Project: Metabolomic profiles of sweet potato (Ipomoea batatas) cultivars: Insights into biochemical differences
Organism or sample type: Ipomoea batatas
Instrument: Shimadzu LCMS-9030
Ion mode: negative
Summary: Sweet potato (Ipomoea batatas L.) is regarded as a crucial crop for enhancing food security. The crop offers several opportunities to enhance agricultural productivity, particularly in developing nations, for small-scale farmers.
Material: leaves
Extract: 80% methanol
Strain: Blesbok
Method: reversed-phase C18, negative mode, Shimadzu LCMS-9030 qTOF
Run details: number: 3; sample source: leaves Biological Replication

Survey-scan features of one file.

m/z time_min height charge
776.2304 4.32 1.0e3 -
743.2588 4.32 2.6e3 -
966.6625 4.32 1.8e3 1
454.1746 4.32 1.7e3 -
605.3185 4.32 1.5e3 -
623.2358 4.32 1.2e3 -
754.4253 4.32 1.0e3 -
531.2262 4.32 9.6e2 -
621.2201 4.33 3.6e3 -
511.1832 4.33 3.3e3 -
439.1517 4.33 2.7e3 1
385.0269 4.33 1.6e3 -
506.2333 4.33 1.5e3 -
903.6679 4.33 1.5e3 1
615.1745 4.33 1.4e3 -
669.2765 4.33 1.3e3 -
753.3781 4.33 1.2e3 -
318.1466 4.33 9.0e2 -
565.2383 4.33 1.4e3 -
412.1442 4.33 9.7e2 -
483.2009 4.34 2.2e3 -
537.2264 4.34 2.1e3 -
391.1970 4.34 1.4e3 -
371.0323 4.34 1.3e3 -
209.1185 4.34 1.2e3 -
699.2688 4.34 1.2e3 -
567.2541 4.34 1.0e3 -
739.2603 4.34 9.9e2 -
533.2978 4.34 1.2e3 -
350.0533 4.34 2.2e3 -
952.6820 4.34 1.8e3 -
467.1948 4.34 1.7e3 1
744.2607 4.34 1.3e3 -
709.3456 4.35 3.6e3 -
597.2815 4.35 1.6e3 -
404.9700 4.35 1.1e3 -
431.2135 4.35 1.1e3 -
512.1863 4.35 1.0e3 -
553.2570 4.35 9.6e2 -
390.1925 4.35 2.5e3 -
583.2415 4.35 9.8e2 -
711.2677 4.35 3.2e3 1
417.2138 4.35 2.1e3 1
717.2965 4.35 1.9e3 -
577.2326 4.35 1.1e3 -
400.1820 4.36 1.7e3 -
571.2350 4.36 1.3e3 -
687.2319 4.36 1.2e3 -
517.2663 4.36 1.1e3 -
367.1531 4.36 2.5e3 -
490.2807 4.36 1.8e3 -
573.2379 4.36 1.6e3 -
710.3486 4.36 1.5e3 -
737.2814 4.36 1.4e3 -
485.2002 4.36 1.2e3 -
622.2235 4.36 1.5e3 -
507.2403 4.36 1.1e3 -
662.2546 4.37 1.1e3 -
751.2772 4.37 1.1e3 -
453.2234 4.38 2.0e3 -
563.2448 4.38 1.8e3 -
676.2919 4.38 1.0e3 -
717.2768 4.38 9.4e2 -
793.2407 4.38 1.3e3 -
785.3725 4.38 1.2e3 -
687.2640 4.38 2.2e3 -
781.2725 4.38 1.3e3 1
437.2280 4.38 1.3e3 -
435.3352 4.38 1.3e3 -
663.3047 4.38 1.2e3 -
458.1863 4.38 1.1e3 -
484.2035 4.38 1.0e3 -
455.2283 4.39 1.7e3 -
641.2617 4.39 1.1e3 1
572.2539 4.39 2.3e3 -
745.2188 4.39 1.1e3 -
435.1416 4.39 1.0e3 -
717.3035 4.39 2.4e3 -
512.2488 4.39 1.2e3 -
785.3803 4.39 1.1e3 -
679.2477 4.39 9.3e2 -
370.1716 4.40 1.6e3 -
707.3321 4.40 1.3e3 -
477.1808 4.40 1.2e3 -
511.2201 4.40 1.0e3 -
727.2632 4.40 1.5e3 -
739.3766 4.40 9.5e2 -
453.2160 4.40 2.5e3 -
661.2524 4.40 2.3e3 -
305.0688 4.40 1.1e3 -
753.3595 4.40 1.0e3 -
451.2106 4.41 1.9e3 -
515.2527 4.41 1.7e3 -
675.2694 4.41 1.5e3 -
541.2662 4.41 1.3e3 -
649.2885 4.41 1.1e3 -
659.2373 4.41 1.0e3 -
679.3704 4.41 9.2e2 -
511.2456 4.41 3.0e3 -
533.2373 4.41 1.5e3 -
673.2529 4.41 1.2e3 -
499.2194 4.41 9.9e2 -
447.2583 4.42 1.6e3 -
383.1177 4.42 1.4e3 -
585.1990 4.42 1.2e3 -
623.2972 4.42 9.4e2 -
446.2486 4.42 1.8e3 -
717.2842 4.43 1.3e3 -
631.2078 4.43 3.7e3 1
671.2378 4.44 1.2e3 -
758.2777 4.44 1.0e3 -
713.2819 4.44 9.3e2 -
407.1385 4.44 2.5e3 -
579.2809 4.44 3.3e3 -
495.2369 4.44 1.8e3 -
615.2507 4.44 1.3e3 -
425.1284 4.44 9.0e2 -
494.3045 4.45 1.0e3 -
477.2255 4.45 1.0e3 -
515.2321 4.45 9.3e2 -
757.2739 4.45 1.5e3 -
633.2143 4.45 1.2e3 -
574.3246 4.45 9.6e2 -
875.3935 4.45 9.1e2 -
487.3604 4.45 9.1e2 -
888.4261 4.45 1.5e3 -
401.0887 4.45 1.4e3 -
438.1484 4.45 9.6e2 -
439.1548 4.45 9.2e2 -
403.3089 4.46 1.4e3 -
515.2848 4.46 1.1e3 -
521.2332 4.46 1.1e3 -
515.2486 4.46 1.8e3 -
644.2822 4.46 1.3e3 -
789.3000 4.46 1.2e3 -
553.2279 4.47 1.9e3 1
433.2083 4.47 3.3e3 -
293.1067 4.47 3.1e3 1
469.1176 4.47 9.4e2 -
523.2760 4.47 9.1e2 -
589.3242 4.47 2.1e3 -
804.3203 4.47 1.4e3 -
467.2201 4.47 1.3e3 -
643.2786 4.48 2.9e3 -
383.1390 4.48 2.1e3 -
357.0621 4.48 1.7e3 -
401.1829 4.48 1.6e3 -
671.2716 4.48 1.5e3 -
707.2696 4.48 1.4e3 1
583.2176 4.48 1.3e3 -
225.1497 4.48 1.0e3 -
479.1964 4.48 3.5e3 1
493.2117 4.48 3.4e3 -
887.4230 4.48 3.1e3 -
437.1507 4.48 2.7e3 -
537.1992 4.48 2.6e3 1
425.1805 4.48 2.3e3 -
524.2204 4.48 1.2e3 -
613.2478 4.48 1.0e3 -
581.2255 4.48 2.0e3 -
805.3137 4.48 1.2e3 -
441.2504 4.49 1.6e3 -
515.2812 4.49 1.3e3 -
458.1263 4.49 1.2e3 -
477.2091 4.49 9.9e2 -
623.2352 4.49 9.1e2 -
357.1924 4.49 1.7e3 -
931.4426 4.49 1.2e3 -
533.2974 4.49 1.1e3 -
573.2378 4.49 1.0e3 -
803.3169 4.49 2.6e3 -
523.2402 4.49 1.3e3 -
677.2822 4.49 1.1e3 -
687.2978 4.49 1.0e3 -
889.4313 4.49 9.8e2 -
464.1779 4.49 9.2e2 -
825.3542 4.50 2.0e3 -
909.4129 4.50 1.3e3 1
657.2588 4.50 9.9e2 -
469.1705 4.50 3.4e3 1
497.1780 4.50 1.2e3 -
487.3953 4.50 1.0e3 -
803.3732 4.51 3.6e3 1
499.1591 4.51 2.0e3 1
451.2060 4.51 1.5e3 -
537.1585 4.51 9.2e2 -
749.3425 4.51 1.6e3 -
317.1127 4.51 1.1e3 -
537.2344 4.51 2.2e3 1
405.2039 4.52 1.9e3 -
509.2390 4.52 1.7e3 -
615.2563 4.52 1.2e3 -
580.2846 4.53 1.4e3 -
453.2243 4.53 1.2e3 -
715.3668 4.53 9.9e2 -
593.2254 4.53 1.4e3 -
721.2205 4.53 1.0e3 -
666.3227 4.53 9.3e2 -
449.2765 4.53 1.7e3 -
605.2354 4.53 9.2e2 -
